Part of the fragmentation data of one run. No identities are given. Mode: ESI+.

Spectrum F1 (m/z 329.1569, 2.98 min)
(130.158 : 11)  (149.012 : 22)  (149.058 : 21)  (151.010 : 23)  (155.082 : 11)
(191.029 : 17)  (200.965 : 12)  (201.085 : 12)  (213.992 : 16)  (221.989 : 19)
(228.074 : 15)  (250.088 : 16)  (253.063 : 12)  (255.998 : 17)  (257.999 : 16)
(267.969 : 11)  (294.020 : 13)  (294.972 : 12)  (316.112 : 11)  (316.942 : 13)
(327.138 : 15)  (329.158 : 100)

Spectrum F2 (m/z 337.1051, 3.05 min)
(123.116 : 7)  (177.130 : 6)  (219.019 : 5)  (223.095 : 6)  (225.906 : 10)
(237.008 : 11)  (237.096 : 9)  (238.936 : 6)  (266.961 : 8)  (294.966 : 6)
(296.960 : 5)  (305.911 : 7)  (307.111 : 14)  (309.035 : 6)  (313.206 : 8)
(315.159 : 10)  (316.055 : 8)  (331.151 : 10)  (331.221 : 7)  (335.156 : 10)
(337.106 : 100)

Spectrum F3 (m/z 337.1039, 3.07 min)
(155.952 : 12)  (163.024 : 6)  (174.960 : 7)  (178.938 : 7)  (202.847 : 5)
(218.976 : 8)  (250.799 : 8)  (259.184 : 7)  (261.974 : 9)  (266.077 : 6)
(272.015 : 9)  (272.942 : 10)  (273.963 : 10)  (280.937 : 5)  (287.089 : 10)
(293.836 : 6)  (299.161 : 7)  (314.210 : 8)  (334.652 : 13)  (337.103 : 100)

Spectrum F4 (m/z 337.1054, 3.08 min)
(161.022 : 5)  (195.118 : 4)  (214.961 : 7)  (216.058 : 8)  (236.175 : 5)
(265.105 : 6)  (268.117 : 11)  (273.179 : 8)  (274.133 : 6)  (301.008 : 6)
(302.034 : 8)  (303.132 : 3)  (308.003 : 10)  (321.203 : 6)  (321.280 : 8)
(325.129 : 7)  (325.851 : 6)  (326.860 : 3)  (326.944 : 5)  (335.030 : 4)
(335.223 : 6)  (337.108 : 100)

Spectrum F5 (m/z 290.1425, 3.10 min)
(76.019 : 10)  (97.064 : 9)  (119.088 : 9)  (132.012 : 24)  (141.091 : 11)
(163.057 : 12)  (164.985 : 9)  (176.044 : 8)  (176.968 : 12)  (193.079 : 15)
(198.982 : 9)  (202.967 : 8)  (207.025 : 12)  (212.114 : 14)  (212.957 : 17)
(213.112 : 18)  (227.112 : 12)  (235.003 : 10)  (238.032 : 11)  (244.147 : 13)
(273.118 : 12)  (290.142 : 100)

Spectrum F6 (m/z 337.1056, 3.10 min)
(124.988 : 7)  (143.096 : 13)  (167.025 : 7)  (175.907 : 8)  (187.869 : 8)
(205.006 : 8)  (219.878 : 13)  (228.988 : 15)  (243.026 : 11)  (243.894 : 10)
(248.980 : 9)  (249.126 : 7)  (250.979 : 12)  (254.243 : 10)  (297.012 : 9)
(298.007 : 10)  (314.041 : 8)  (319.168 : 10)  (334.961 : 10)  (335.161 : 7)
(335.257 : 10)  (337.105 : 100)

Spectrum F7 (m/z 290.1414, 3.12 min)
(120.085 : 15)  (124.996 : 7)  (140.145 : 13)  (141.078 : 9)  (186.148 : 11)
(197.015 : 8)  (214.986 : 13)  (224.090 : 6)  (243.991 : 7)  (261.011 : 9)
(265.011 : 8)  (265.893 : 9)  (269.765 : 5)  (270.317 : 13)  (273.120 : 12)
(277.007 : 13)  (283.003 : 8)  (288.299 : 15)  (290.140 : 100)

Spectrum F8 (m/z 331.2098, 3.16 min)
(87.079 : 4)  (131.005 : 7)  (163.114 : 6)  (170.973 : 5)  (197.031 : 6)
(217.140 : 10)  (228.996 : 5)  (237.023 : 9)  (242.947 : 6)  (255.997 : 15)
(256.989 : 6)  (263.063 : 4)  (266.250 : 9)  (270.247 : 6)  (273.175 : 7)
(280.985 : 7)  (302.049 : 7)  (327.155 : 10)  (328.999 : 8)  (329.188 : 21)
(329.240 : 9)  (331.212 : 100)

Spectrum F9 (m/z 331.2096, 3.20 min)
(105.032 : 9)  (149.060 : 23)  (150.068 : 5)  (213.003 : 10)  (215.059 : 9)
(227.206 : 10)  (256.002 : 13)  (266.164 : 15)  (268.971 : 10)  (270.976 : 13)
(272.134 : 6)  (281.072 : 10)  (302.951 : 9)  (315.124 : 11)  (316.151 : 5)
(323.965 : 9)  (326.882 : 11)  (331.212 : 100)

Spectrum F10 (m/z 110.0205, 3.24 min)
(87.003 : 100)  (96.010 : 38)  (99.013 : 33)  (105.014 : 9)  (106.012 : 11)

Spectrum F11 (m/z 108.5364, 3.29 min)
(87.003 : 100)  (90.945 : 24)  (94.029 : 39)  (96.009 : 50)

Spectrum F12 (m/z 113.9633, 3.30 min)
(90.949 : 93)  (100.940 : 15)  (113.965 : 100)

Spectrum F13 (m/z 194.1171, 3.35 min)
(89.058 : 24)  (117.094 : 12)  (130.993 : 11)  (135.046 : 16)  (146.934 : 8)
(152.975 : 9)  (154.971 : 5)  (162.001 : 10)  (169.980 : 8)  (170.968 : 10)
(174.958 : 8)  (175.110 : 8)  (177.030 : 7)  (179.050 : 13)  (194.119 : 100)

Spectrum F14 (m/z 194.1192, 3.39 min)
(139.003 : 3)  (145.034 : 3)  (149.012 : 4)  (150.055 : 7)  (164.988 : 7)
(165.008 : 9)  (167.027 : 4)  (167.105 : 3)  (169.976 : 5)  (170.950 : 3)
(171.013 : 3)  (172.072 : 3)  (174.992 : 7)  (176.005 : 3)  (177.033 : 4)
(182.058 : 3)  (183.013 : 6)  (188.007 : 5)  (188.956 : 4)  (192.025 : 4)
(192.124 : 4)  (194.120 : 100)

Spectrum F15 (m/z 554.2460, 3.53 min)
(124.029 : 3)  (243.133 : 3)  (317.172 : 3)  (322.100 : 3)  (337.112 : 3)
(371.905 : 3)  (390.110 : 3)  (408.163 : 3)  (419.106 : 3)  (431.480 : 3)
(471.985 : 3)  (480.652 : 3)  (494.233 : 4)  (500.210 : 3)  (518.229 : 11)
(520.209 : 3)  (527.726 : 3)  (534.879 : 3)  (536.237 : 13)  (537.239 : 4)
(541.278 : 4)  (554.246 : 100)

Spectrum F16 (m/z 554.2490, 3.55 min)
(160.092 : 5)  (212.919 : 4)  (237.005 : 3)  (280.128 : 5)  (349.136 : 5)
(382.099 : 3)  (410.255 : 3)  (447.955 : 3)  (454.938 : 4)  (463.207 : 4)
(478.145 : 6)  (502.222 : 4)  (504.061 : 4)  (518.218 : 6)  (519.228 : 4)
(526.572 : 4)  (536.123 : 4)  (536.234 : 18)  (537.241 : 9)  (538.670 : 3)
(552.232 : 4)  (554.249 : 100)

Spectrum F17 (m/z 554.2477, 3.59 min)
(126.021 : 3)  (223.987 : 1)  (241.995 : 1)  (257.872 : 1)  (355.262 : 1)
(446.163 : 2)  (482.188 : 1)  (500.209 : 5)  (501.753 : 2)  (502.225 : 3)
(503.197 : 1)  (511.266 : 1)  (518.224 : 16)  (519.232 : 2)  (523.218 : 1)
(530.247 : 1)  (536.139 : 1)  (536.236 : 32)  (537.239 : 7)  (538.235 : 3)
(539.242 : 1)  (554.247 : 100)

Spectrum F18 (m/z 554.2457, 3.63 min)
(126.022 : 2)  (300.277 : 4)  (462.265 : 2)  (480.278 : 5)  (498.280 : 1)
(500.214 : 5)  (518.226 : 12)  (519.231 : 4)  (536.150 : 1)  (536.238 : 32)
(537.240 : 9)  (538.244 : 2)  (554.247 : 100)

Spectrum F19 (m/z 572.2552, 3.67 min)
(133.102 : 9)  (189.165 : 8)  (308.030 : 9)  (406.182 : 8)  (426.209 : 10)
(480.271 : 21)  (490.138 : 9)  (490.182 : 9)  (502.168 : 13)  (514.161 : 8)
(516.193 : 25)  (517.208 : 9)  (534.190 : 34)  (536.238 : 9)  (545.744 : 10)
(551.211 : 19)  (552.214 : 49)  (553.212 : 14)  (554.248 : 24)  (570.154 : 8)
(570.224 : 100)  (572.261 : 14)

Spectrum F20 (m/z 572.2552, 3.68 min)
(126.096 : 9)  (211.148 : 8)  (320.991 : 9)  (325.040 : 8)  (337.238 : 8)
(384.122 : 8)  (481.321 : 10)  (498.143 : 12)  (516.195 : 18)  (517.181 : 15)
(534.197 : 32)  (535.199 : 19)  (540.253 : 13)  (552.206 : 65)  (553.209 : 46)
(554.144 : 12)  (554.210 : 12)  (554.258 : 39)  (564.750 : 10)  (569.232 : 10)
(570.220 : 100)  (570.709 : 9)

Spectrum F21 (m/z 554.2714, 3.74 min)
(148.006 : 25)  (150.002 : 6)  (347.222 : 4)  (365.245 : 11)  (411.253 : 7)
(478.261 : 6)  (479.266 : 7)  (497.220 : 7)  (500.245 : 31)  (501.249 : 9)
(516.223 : 11)  (516.329 : 4)  (518.258 : 17)  (519.261 : 8)  (534.217 : 14)
(535.223 : 5)  (536.181 : 4)  (536.263 : 23)  (545.240 : 5)  (552.182 : 10)
(552.230 : 76)  (554.279 : 100)

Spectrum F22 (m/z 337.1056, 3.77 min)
(169.980 : 9)  (173.132 : 9)  (198.043 : 8)  (200.987 : 7)  (232.290 : 9)
(236.049 : 5)  (238.038 : 9)  (253.183 : 7)  (253.848 : 14)  (268.053 : 7)
(274.965 : 16)  (278.083 : 6)  (280.941 : 6)  (286.743 : 4)  (317.067 : 8)
(317.171 : 7)  (332.878 : 8)  (335.224 : 12)  (337.109 : 100)

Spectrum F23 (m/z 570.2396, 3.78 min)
(143.117 : 11)  (163.967 : 16)  (261.964 : 18)  (308.136 : 16)  (313.904 : 11)
(326.994 : 11)  (351.946 : 13)  (400.119 : 20)  (413.235 : 12)  (465.547 : 13)
(471.209 : 13)  (480.335 : 11)  (491.665 : 14)  (516.205 : 11)  (526.505 : 24)
(534.191 : 18)  (552.227 : 22)  (553.259 : 13)  (555.273 : 17)  (564.420 : 14)
(564.773 : 13)  (570.235 : 100)

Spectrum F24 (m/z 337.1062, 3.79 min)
(151.008 : 9)  (164.965 : 8)  (183.014 : 7)  (187.929 : 7)  (191.148 : 9)
(193.002 : 7)  (193.993 : 9)  (225.123 : 7)  (246.906 : 6)  (247.017 : 8)
(251.963 : 8)  (259.009 : 7)  (274.008 : 6)  (275.066 : 9)  (277.004 : 10)
(277.759 : 12)  (302.973 : 7)  (331.198 : 8)  (335.180 : 11)  (335.211 : 8)
(335.251 : 10)  (337.106 : 100)

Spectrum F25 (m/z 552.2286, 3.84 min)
(115.958 : 6)  (126.088 : 4)  (126.983 : 4)  (140.073 : 4)  (196.132 : 4)
(235.055 : 5)  (248.911 : 3)  (265.994 : 4)  (427.247 : 6)  (473.080 : 4)
(496.275 : 5)  (502.595 : 4)  (506.230 : 9)  (516.205 : 10)  (524.232 : 7)
(526.248 : 5)  (526.988 : 8)  (527.507 : 9)  (534.219 : 8)  (536.238 : 6)
(538.497 : 5)  (552.228 : 100)

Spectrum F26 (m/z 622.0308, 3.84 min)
(104.068 : 3)  (186.965 : 2)  (196.961 : 2)  (201.114 : 3)  (202.982 : 3)
(208.934 : 3)  (225.930 : 3)  (266.926 : 4)  (287.945 : 3)  (299.941 : 3)
(331.943 : 6)  (371.114 : 3)  (393.978 : 5)  (413.965 : 4)  (415.969 : 3)
(475.925 : 4)  (475.997 : 3)  (477.998 : 3)  (539.998 : 10)  (558.019 : 3)
(596.273 : 3)  (622.029 : 100)

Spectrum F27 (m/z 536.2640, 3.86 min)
(101.987 : 12)  (126.026 : 14)  (148.005 : 30)  (153.000 : 16)  (159.114 : 12)
(201.163 : 14)  (299.132 : 16)  (328.948 : 16)  (342.101 : 15)  (359.125 : 14)
(370.109 : 18)  (372.078 : 24)  (373.051 : 20)  (396.470 : 15)  (411.266 : 14)
(466.460 : 14)  (518.265 : 70)  (519.256 : 19)  (520.272 : 26)  (533.717 : 14)
(534.236 : 16)  (536.269 : 100)

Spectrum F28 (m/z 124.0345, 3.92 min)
(84.962 : 27)  (120.983 : 36)  (124.035 : 100)

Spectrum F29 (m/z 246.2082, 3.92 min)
(129.099 : 13)  (134.083 : 31)  (135.083 : 10)  (162.974 : 8)  (195.823 : 17)
(220.983 : 9)  (224.978 : 10)  (232.997 : 5)  (246.206 : 100)

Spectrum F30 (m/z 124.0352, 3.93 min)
(80.050 : 100)  (84.958 : 94)  (114.031 : 64)

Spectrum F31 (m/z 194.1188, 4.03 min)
(100.992 : 20)  (127.965 : 7)  (130.996 : 8)  (133.086 : 12)  (135.038 : 7)
(150.966 : 7)  (155.971 : 12)  (164.986 : 9)  (165.010 : 6)  (169.051 : 13)
(184.054 : 11)  (187.942 : 7)  (194.115 : 100)

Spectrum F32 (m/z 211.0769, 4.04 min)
(101.017 : 16)  (117.087 : 9)  (129.072 : 19)  (140.046 : 12)  (141.064 : 11)
(142.067 : 11)  (146.060 : 14)  (149.870 : 13)  (152.064 : 14)  (155.086 : 13)
(166.013 : 17)  (167.068 : 16)  (169.068 : 12)  (170.010 : 10)  (174.985 : 12)
(183.080 : 15)  (184.088 : 12)  (186.969 : 12)  (195.109 : 12)  (198.090 : 18)
(199.920 : 10)  (211.076 : 100)

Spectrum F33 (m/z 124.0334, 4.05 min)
(80.051 : 100)  (84.960 : 60)  (96.043 : 34)  (121.034 : 46)

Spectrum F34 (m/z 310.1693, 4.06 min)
(83.022 : 9)  (120.011 : 17)  (138.023 : 76)  (159.114 : 11)  (170.976 : 8)
(172.032 : 15)  (180.033 : 11)  (182.999 : 14)  (192.989 : 17)  (193.994 : 15)
(198.043 : 100)  (199.046 : 15)  (211.061 : 10)  (231.199 : 17)  (233.007 : 17)
(239.961 : 15)  (251.134 : 13)  (252.884 : 9)  (254.985 : 15)  (275.141 : 15)
(292.096 : 12)  (310.171 : 94)

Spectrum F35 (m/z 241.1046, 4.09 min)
(136.995 : 11)  (171.005 : 11)  (177.000 : 5)  (181.037 : 7)  (195.060 : 14)
(219.975 : 20)  (239.145 : 5)  (241.104 : 100)

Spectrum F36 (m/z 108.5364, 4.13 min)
(86.999 : 5)  (90.944 : 7)  (98.488 : 14)  (98.512 : 100)  (99.947 : 9)

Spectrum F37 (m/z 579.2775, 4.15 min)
(159.119 : 6)  (167.117 : 5)  (211.150 : 6)  (337.256 : 9)  (462.269 : 12)
(480.277 : 5)  (499.295 : 5)  (502.231 : 20)  (514.200 : 5)  (516.292 : 10)
(520.243 : 26)  (521.247 : 8)  (538.097 : 5)  (538.253 : 39)  (539.255 : 16)
(554.239 : 9)  (555.245 : 8)  (556.262 : 100)  (557.272 : 17)  (574.262 : 5)
(577.357 : 6)  (579.273 : 5)

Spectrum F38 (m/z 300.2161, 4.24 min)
(97.100 : 8)  (105.065 : 8)  (119.921 : 8)  (125.007 : 13)  (128.072 : 100)
(142.089 : 25)  (164.965 : 7)  (188.094 : 48)  (190.045 : 7)  (217.990 : 8)
(221.061 : 11)  (225.103 : 9)  (239.061 : 8)  (243.098 : 8)  (254.214 : 18)
(263.129 : 10)  (266.252 : 9)  (278.127 : 16)  (283.169 : 8)  (286.267 : 7)
(298.167 : 8)  (300.219 : 80)

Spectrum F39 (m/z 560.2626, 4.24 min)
(150.001 : 4)  (184.116 : 4)  (203.105 : 4)  (227.017 : 4)  (255.156 : 4)
(462.264 : 4)  (500.210 : 5)  (503.213 : 6)  (504.219 : 4)  (507.224 : 5)
(524.240 : 15)  (524.273 : 9)  (525.245 : 12)  (530.236 : 6)  (531.036 : 4)
(536.223 : 7)  (539.216 : 6)  (542.261 : 5)  (557.206 : 5)  (557.260 : 16)
(558.246 : 9)  (560.266 : 100)

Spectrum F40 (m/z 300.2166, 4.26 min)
(83.085 : 9)  (91.056 : 9)  (128.069 : 38)  (139.080 : 10)  (142.085 : 22)
(143.028 : 9)  (149.135 : 7)  (175.042 : 9)  (188.092 : 14)  (197.102 : 7)
(197.953 : 7)  (220.095 : 14)  (231.100 : 9)  (235.977 : 6)  (240.985 : 6)
(250.941 : 8)  (255.317 : 12)  (258.210 : 11)  (262.725 : 14)  (275.259 : 7)
(278.129 : 9)  (300.220 : 100)

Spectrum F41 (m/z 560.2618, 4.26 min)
(149.012 : 5)  (190.983 : 8)  (291.209 : 5)  (299.983 : 4)  (311.110 : 5)
(313.192 : 4)  (320.256 : 4)  (337.254 : 5)  (338.229 : 7)  (347.334 : 5)
(383.321 : 5)  (425.701 : 4)  (426.075 : 5)  (441.358 : 5)  (453.911 : 6)
(506.227 : 9)  (524.245 : 8)  (548.221 : 5)  (548.294 : 5)  (554.249 : 11)
(557.251 : 15)  (560.264 : 100)

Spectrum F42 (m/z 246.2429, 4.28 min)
(171.101 : 16)  (174.053 : 12)  (182.969 : 5)  (201.130 : 11)  (230.036 : 6)
(235.965 : 8)  (236.010 : 14)  (238.975 : 11)  (246.246 : 100)

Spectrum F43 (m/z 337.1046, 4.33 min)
(99.987 : 10)  (105.113 : 14)  (176.956 : 6)  (180.887 : 7)  (185.129 : 7)
(240.992 : 9)  (252.145 : 7)  (255.116 : 7)  (259.022 : 8)  (269.981 : 10)
(276.880 : 7)  (291.111 : 7)  (299.239 : 7)  (304.087 : 6)  (308.076 : 7)
(308.285 : 10)  (308.961 : 6)  (317.124 : 6)  (324.999 : 7)  (334.951 : 7)
(335.232 : 8)  (337.101 : 100)

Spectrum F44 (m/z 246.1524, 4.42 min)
(83.084 : 6)  (87.023 : 3)  (124.090 : 3)  (132.991 : 7)  (142.161 : 9)
(176.034 : 6)  (181.921 : 4)  (183.015 : 3)  (187.116 : 4)  (195.011 : 4)
(200.146 : 12)  (201.059 : 3)  (201.135 : 4)  (206.977 : 2)  (227.225 : 3)
(228.130 : 5)  (229.123 : 15)  (241.008 : 2)  (243.042 : 3)  (246.155 : 100)

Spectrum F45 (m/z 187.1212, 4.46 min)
(82.071 : 6)  (146.941 : 5)  (151.028 : 4)  (151.073 : 4)  (163.014 : 3)
(163.934 : 6)  (163.964 : 12)  (165.075 : 5)  (181.000 : 3)  (181.123 : 5)
(181.959 : 5)  (187.120 : 100)

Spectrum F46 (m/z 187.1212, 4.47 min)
(84.960 : 6)  (107.947 : 3)  (116.976 : 4)  (118.941 : 7)  (119.948 : 4)
(122.107 : 5)  (128.986 : 7)  (129.056 : 5)  (153.000 : 4)  (153.954 : 4)
(157.074 : 7)  (158.022 : 7)  (163.114 : 5)  (163.936 : 5)  (164.063 : 7)
(165.078 : 13)  (168.073 : 7)  (181.938 : 5)  (182.129 : 5)  (183.021 : 4)
(184.022 : 8)  (187.122 : 100)

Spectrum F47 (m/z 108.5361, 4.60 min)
(89.506 : 5)  (97.517 : 12)  (97.694 : 7)  (97.806 : 5)  (98.513 : 100)
(99.012 : 7)  (105.028 : 10)

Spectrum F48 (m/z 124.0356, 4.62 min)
(97.966 : 100)  (112.031 : 100)

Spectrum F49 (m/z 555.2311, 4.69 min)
(124.012 : 7)  (131.061 : 7)  (233.014 : 9)  (251.188 : 9)  (262.117 : 8)
(290.865 : 9)  (393.212 : 9)  (428.100 : 7)  (431.035 : 9)  (432.123 : 8)
(443.009 : 9)  (444.939 : 9)  (452.943 : 10)  (477.531 : 9)  (501.203 : 10)
(502.305 : 8)  (518.279 : 8)  (519.216 : 13)  (539.253 : 12)  (552.212 : 10)
(552.333 : 10)  (555.232 : 100)

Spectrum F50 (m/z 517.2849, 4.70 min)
(183.119 : 7)  (233.937 : 7)  (241.074 : 6)  (241.197 : 12)  (278.191 : 7)
(337.247 : 10)  (400.169 : 10)  (401.873 : 6)  (413.016 : 6)  (437.967 : 8)
(463.252 : 100)  (464.251 : 14)  (465.254 : 6)  (466.296 : 7)  (480.276 : 11)
(481.262 : 39)  (481.313 : 8)  (483.260 : 8)  (484.248 : 6)  (493.966 : 6)
(507.496 : 8)  (517.278 : 11)

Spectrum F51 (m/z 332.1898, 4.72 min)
(76.019 : 9)  (86.004 : 8)  (93.066 : 7)  (123.051 : 8)  (135.080 : 10)
(149.060 : 14)  (153.127 : 10)  (154.126 : 13)  (158.915 : 11)  (187.028 : 7)
(196.126 : 7)  (206.978 : 10)  (212.104 : 17)  (216.106 : 9)  (228.206 : 8)
(253.037 : 9)  (286.180 : 11)  (300.983 : 8)  (304.899 : 11)  (311.158 : 9)
(315.168 : 10)  (332.188 : 100)

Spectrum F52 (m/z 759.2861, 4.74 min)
(159.096 : 14)  (232.033 : 11)  (234.931 : 10)  (236.112 : 10)  (265.121 : 13)
(293.026 : 10)  (297.121 : 56)  (299.139 : 72)  (310.142 : 10)  (369.143 : 14)
(413.178 : 10)  (475.175 : 100)  (476.176 : 21)  (507.539 : 11)  (524.246 : 11)
(524.805 : 11)  (583.257 : 35)  (584.256 : 22)  (665.554 : 23)  (674.590 : 12)
(714.818 : 12)  (721.755 : 10)

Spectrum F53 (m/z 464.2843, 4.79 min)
(81.066 : 8)  (105.067 : 6)  (126.022 : 15)  (131.073 : 7)  (135.110 : 12)
(149.128 : 6)  (161.130 : 11)  (173.130 : 11)  (197.131 : 9)  (199.146 : 9)
(201.165 : 14)  (203.181 : 14)  (215.181 : 13)  (239.174 : 7)  (246.190 : 7)
(322.039 : 7)  (339.276 : 7)  (370.019 : 7)  (380.109 : 8)  (441.069 : 8)
(443.155 : 7)  (464.282 : 100)

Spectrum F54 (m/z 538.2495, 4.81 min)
(148.004 : 5)  (217.108 : 6)  (253.191 : 6)  (264.071 : 6)  (282.918 : 5)
(296.945 : 6)  (315.007 : 5)  (357.024 : 8)  (381.121 : 6)  (395.488 : 10)
(435.114 : 5)  (454.540 : 6)  (466.655 : 5)  (476.782 : 5)  (477.038 : 7)
(486.274 : 7)  (497.037 : 6)  (502.236 : 20)  (507.497 : 12)  (520.235 : 16)
(520.767 : 7)  (538.251 : 100)

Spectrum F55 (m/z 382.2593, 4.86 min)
(86.034 : 16)  (95.086 : 15)  (120.048 : 22)  (144.107 : 18)  (161.130 : 17)
(177.032 : 18)  (224.952 : 23)  (232.119 : 100)  (233.076 : 13)  (236.995 : 15)
(250.092 : 16)  (253.105 : 16)  (257.187 : 20)  (295.188 : 35)  (312.968 : 19)
(322.141 : 21)  (331.212 : 34)  (354.966 : 23)  (356.974 : 16)  (358.972 : 21)
(359.937 : 20)  (369.658 : 19)

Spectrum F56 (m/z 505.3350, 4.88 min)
(131.086 : 6)  (138.088 : 5)  (184.992 : 7)  (243.912 : 7)  (278.146 : 8)
(278.208 : 8)  (278.975 : 5)  (340.274 : 9)  (340.917 : 6)  (351.233 : 7)
(393.083 : 6)  (422.736 : 10)  (426.962 : 6)  (439.730 : 7)  (447.426 : 6)
(460.864 : 6)  (463.675 : 7)  (464.059 : 8)  (466.909 : 6)  (483.038 : 13)
(484.925 : 7)  (505.335 : 100)

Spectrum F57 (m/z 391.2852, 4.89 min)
(119.087 : 5)  (125.097 : 4)  (133.098 : 6)  (157.102 : 5)  (159.118 : 23)
(175.113 : 4)  (185.122 : 4)  (213.164 : 4)  (214.177 : 5)  (221.163 : 5)
(245.191 : 4)  (263.192 : 4)  (319.243 : 7)  (327.268 : 5)  (337.255 : 15)
(338.258 : 6)  (355.263 : 99)  (356.267 : 17)  (357.262 : 4)  (373.276 : 100)
(374.276 : 24)  (391.287 : 76)

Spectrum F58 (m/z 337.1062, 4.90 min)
(100.115 : 8)  (123.084 : 10)  (132.980 : 16)  (136.121 : 9)  (141.058 : 9)
(199.041 : 8)  (206.049 : 15)  (210.028 : 11)  (218.926 : 13)  (237.099 : 8)
(284.092 : 19)  (290.187 : 9)  (292.109 : 15)  (294.983 : 13)  (297.052 : 9)
(304.020 : 10)  (311.192 : 11)  (317.113 : 16)  (317.206 : 12)  (329.142 : 15)
(331.208 : 10)  (337.104 : 100)

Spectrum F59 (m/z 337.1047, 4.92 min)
(114.924 : 6)  (116.991 : 10)  (119.086 : 5)  (162.915 : 8)  (202.006 : 7)
(212.126 : 5)  (240.008 : 9)  (249.043 : 5)  (273.983 : 10)  (279.097 : 9)
(289.068 : 6)  (290.063 : 8)  (291.151 : 5)  (295.047 : 10)  (302.130 : 7)
(310.968 : 5)  (313.076 : 6)  (318.142 : 8)  (325.112 : 6)  (331.214 : 6)
(335.135 : 6)  (337.107 : 100)

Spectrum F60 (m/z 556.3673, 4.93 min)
(122.029 : 24)  (130.087 : 31)  (144.096 : 22)  (251.174 : 15)  (253.155 : 17)
(316.981 : 18)  (360.921 : 14)  (363.307 : 48)  (371.101 : 16)  (381.313 : 21)
(475.333 : 30)  (476.346 : 22)  (484.299 : 24)  (502.348 : 18)  (506.386 : 14)
(520.354 : 27)  (525.091 : 14)  (538.362 : 21)  (539.373 : 14)  (553.294 : 66)
(554.301 : 50)  (556.368 : 100)

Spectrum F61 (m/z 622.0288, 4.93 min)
(151.011 : 3)  (215.915 : 3)  (227.991 : 3)  (245.935 : 5)  (247.929 : 4)
(249.985 : 4)  (252.929 : 3)  (258.948 : 4)  (287.949 : 3)  (303.979 : 4)
(315.088 : 4)  (341.793 : 3)  (393.966 : 6)  (394.974 : 3)  (455.995 : 4)
(475.988 : 3)  (531.635 : 3)  (537.117 : 3)  (537.281 : 3)  (540.010 : 14)
(567.801 : 3)  (622.030 : 100)

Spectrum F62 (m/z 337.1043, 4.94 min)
(170.905 : 6)  (179.017 : 8)  (184.994 : 7)  (237.027 : 7)  (240.961 : 10)
(245.146 : 6)  (246.988 : 8)  (263.993 : 9)  (271.960 : 9)  (283.074 : 7)
(291.260 : 11)  (308.980 : 8)  (310.905 : 8)  (312.137 : 8)  (312.985 : 8)
(313.216 : 10)  (314.019 : 6)  (319.299 : 7)  (325.099 : 11)  (331.198 : 7)
(335.174 : 16)  (337.105 : 100)

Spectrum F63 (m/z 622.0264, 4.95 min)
(232.935 : 3)  (245.939 : 3)  (269.939 : 3)  (274.937 : 4)  (285.950 : 4)
(287.956 : 4)  (309.956 : 4)  (351.964 : 3)  (365.928 : 3)  (383.996 : 3)
(393.971 : 3)  (403.157 : 3)  (414.931 : 3)  (455.956 : 3)  (457.983 : 4)
(476.005 : 4)  (540.014 : 11)  (541.003 : 3)  (598.000 : 3)  (601.263 : 3)
(605.386 : 4)  (622.029 : 100)

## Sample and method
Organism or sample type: Mus musculus
MS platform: Bruker impact HD (Q-TOF)
Sample: material: fetal intestine; time: embryonic day 17.5
Project: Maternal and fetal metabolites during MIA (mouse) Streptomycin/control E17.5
